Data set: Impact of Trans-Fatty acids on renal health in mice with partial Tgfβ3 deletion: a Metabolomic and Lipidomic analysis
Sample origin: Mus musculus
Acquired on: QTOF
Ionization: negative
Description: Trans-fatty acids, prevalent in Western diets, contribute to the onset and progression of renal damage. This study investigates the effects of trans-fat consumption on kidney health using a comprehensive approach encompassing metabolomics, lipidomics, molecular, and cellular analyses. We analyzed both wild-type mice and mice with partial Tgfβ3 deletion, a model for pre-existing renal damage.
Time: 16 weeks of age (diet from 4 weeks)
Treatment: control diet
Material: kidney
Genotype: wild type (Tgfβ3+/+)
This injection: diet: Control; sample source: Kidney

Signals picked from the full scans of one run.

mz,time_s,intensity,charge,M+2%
836.579,1183,1.1e3,-,-
188.948,1185,1.0e3,-,-
1125.170,1186,2.2e3,-,-
786.530,1186,1.3e3,-,-
1111.176,1187,1.3e3,-,-
1118.138,1187,1.2e3,-,-
799.670,1187,1.1e3,-,-
94.981,1187,9.6e2,-,-
514.893,1187,9.2e2,-,-
995.664,1188,2.1e3,1,-
1005.619,1188,1.3e3,1,-
1063.651,1188,9.8e2,-,-
648.630,1189,1.7e3,1,-
762.623,1189,1.3e3,1,-
241.057,1189,1.1e3,-,-
776.571,1190,1.6e3,1,-
773.495,1190,1.3e3,1,65
779.571,1191,9.4e2,-,-
818.067,1193,1.1e3,-,-
522.982,1193,9.6e2,-,-
990.639,1193,9.5e2,-,-
330.952,1195,1.3e3,-,-
814.101,1195,1.0e3,-,-
252.997,1197,9.2e2,-,-
1177.160,1199,1.4e3,-,-
1170.212,1200,1.0e3,-,-
894.084,1201,9.2e2,-,-
849.665,1201,8.8e2,-,-
1171.213,1203,1.0e3,-,-
952.107,1203,9.4e2,1,-
1004.615,1204,1.5e3,-,-
221.025,1204,1.1e3,-,-
362.942,1205,1.2e3,-,-
478.975,1205,1.0e3,-,-
128.933,1205,9.8e2,-,-
233.861,1205,9.2e2,-,-
68.996,1206,1.1e3,-,-
533.021,1207,1.7e3,-,-
1104.136,1207,8.9e2,-,-
339.988,1208,1.9e3,-,-
918.670,1209,2.6e3,1,-
1185.193,1209,1.3e3,-,-
830.092,1209,8.8e2,-,-
697.654,1210,1.1e3,-,-
428.977,1210,9.5e2,-,-
381.232,1211,9.4e2,-,-
151.894,1211,9.0e2,-,-
330.894,1212,1.1e3,-,-
545.969,1213,8.9e2,-,-
99.945,1214,1.1e3,-,-
198.892,1216,9.6e2,-,-
255.940,1217,1.1e3,-,-
672.026,1217,1.1e3,-,-
440.887,1217,9.0e2,-,-
950.946,1217,8.8e2,-,-
793.658,1218,9.3e2,-,-
162.933,1218,9.1e2,-,-
446.905,1219,1.2e3,-,-
188.947,1219,1.1e3,-,-
386.983,1219,9.9e2,-,-
180.916,1220,1.0e3,-,-
740.677,1221,1.1e3,-,-
294.182,1222,9.2e2,-,-
86.976,1223,1.1e3,-,-
123.878,1225,1.1e3,-,-
372.901,1225,8.9e2,-,-
708.652,1226,1.0e3,-,-
1179.151,1226,8.8e2,-,-
254.936,1228,3.2e3,-,-
160.976,1228,1.5e3,-,-
255.942,1228,1.1e3,-,-
1160.177,1228,9.6e2,-,-
236.949,1228,9.3e2,-,-
967.100,1229,9.3e2,-,-
522.988,1229,8.8e2,-,-
191.952,1230,2.2e3,-,-
262.860,1230,1.9e3,-,-
97.946,1230,9.7e2,-,-
366.906,1230,9.2e2,-,-
376.948,1230,9.1e2,-,-
522.978,1230,9.1e2,-,-
136.894,1231,1.2e3,-,-
213.916,1231,9.6e2,-,-
166.923,1231,8.8e2,-,-
147.941,1232,9.3e2,-,-
362.942,1232,8.8e2,-,-
1200.187,1233,1.7e3,-,-
295.991,1233,1.6e3,-,-
196.921,1233,1.1e3,-,-
188.943,1233,9.5e2,-,-
374.955,1234,2.3e3,-,-
1042.121,1234,9.9e2,-,-
388.874,1234,9.2e2,-,-
421.841,1235,9.2e2,-,-
301.932,1236,1.5e3,-,-
1175.164,1236,1.4e3,-,-
225.915,1236,1.1e3,-,-
746.045,1236,9.9e2,-,-
137.900,1237,1.1e3,-,-
1178.155,1238,1.1e3,-,-
151.895,1238,1.1e3,-,-
445.831,1238,8.9e2,-,-
666.066,1238,8.9e2,-,-
1174.165,1239,1.6e3,-,-
1189.164,1239,1.4e3,-,-
376.943,1239,8.8e2,-,-
1184.193,1241,1.3e3,-,-
523.989,1241,1.2e3,-,-
150.961,1241,9.7e2,-,-
293.987,1242,1.9e3,-,-
1172.206,1242,1.1e3,-,-
1199.189,1243,1.8e3,-,-
1188.167,1243,1.5e3,-,-
188.947,1243,1.3e3,-,-
1192.156,1243,1.1e3,-,-
232.892,1243,9.1e2,-,-
330.896,1244,1.2e3,-,-
1186.189,1245,1.4e3,1,-
1049.935,1245,9.4e2,-,-
1265.178,1245,8.8e2,-,-
137.902,1247,1.0e3,-,-
344.862,1247,9.7e2,-,-
163.978,1247,9.4e2,-,-
308.907,1247,9.0e2,-,-
225.916,1248,8.8e2,-,-
1176.161,1249,1.8e3,-,-
201.895,1250,1.3e3,-,-
305.863,1250,9.0e2,-,-
336.876,1252,1.1e3,-,-
340.203,1253,1.1e3,-,-
588.959,1253,9.8e2,-,-
878.088,1253,9.7e2,-,-
144.923,1253,9.5e2,-,-
745.047,1253,9.4e2,-,-
1190.160,1254,1.8e3,-,-
1198.188,1255,1.8e3,-,-
145.896,1255,1.5e3,-,-
722.667,1255,1.2e3,-,-
180.900,1256,2.5e3,-,-
730.051,1256,1.0e3,-,-
1162.177,1256,9.7e2,-,-
269.131,1256,9.7e2,-,-
178.951,1256,9.7e2,-,-
528.972,1256,9.7e2,-,-
191.931,1256,9.6e2,-,-
160.976,1257,1.6e3,-,-
1201.187,1257,1.4e3,1,-
1191.159,1259,1.2e3,-,-
128.997,1259,1.0e3,-,-
329.958,1260,1.2e3,-,-
243.890,1260,1.0e3,-,-
262.912,1260,9.1e2,-,-
148.951,1261,1.1e3,-,-
398.884,1262,1.2e3,-,-
268.982,1262,9.5e2,-,-
188.933,1264,1.2e3,-,-
474.839,1264,9.2e2,-,-
225.915,1264,9.0e2,-,-
524.979,1265,1.0e3,-,-
376.950,1267,9.6e2,-,-
202.935,1268,1.5e3,-,-
740.960,1268,9.2e2,-,-
440.887,1269,1.2e3,-,-
255.941,1269,1.0e3,-,-
476.830,1269,9.4e2,-,-
97.947,1269,9.2e2,-,-
940.948,1269,9.0e2,-,-
232.892,1270,1.2e3,-,-
137.901,1270,1.1e3,-,-
297.901,1270,9.2e2,-,-
370.003,1271,2.2e3,-,-
578.968,1271,1.1e3,-,-
291.884,1271,1.1e3,-,-
191.931,1272,1.2e3,-,-
452.922,1272,9.3e2,-,-
1250.179,1273,1.4e3,1,-
172.869,1273,1.4e3,-,-
113.942,1273,9.3e2,-,-
1248.184,1274,1.2e3,1,-
336.872,1274,1.2e3,-,-
160.976,1276,1.9e3,-,-
129.937,1276,1.7e3,-,-
188.933,1276,1.2e3,-,-
1258.210,1276,1.2e3,1,-
344.862,1276,1.0e3,-,-
337.867,1276,9.2e2,-,-
1261.206,1276,8.8e2,-,-
143.937,1277,1.2e3,-,-
313.078,1277,9.1e2,-,-
219.967,1278,1.8e3,-,-
311.962,1278,1.0e3,-,-
353.858,1278,9.3e2,-,-
628.964,1279,9.2e2,-,-
88.934,1279,9.1e2,-,-
324.889,1280,1.4e3,-,-
1252.175,1280,1.1e3,-,-
562.964,1280,1.0e3,-,-
204.956,1280,9.6e2,-,-
250.984,1280,9.0e2,-,-
224.964,1282,1.0e3,-,-
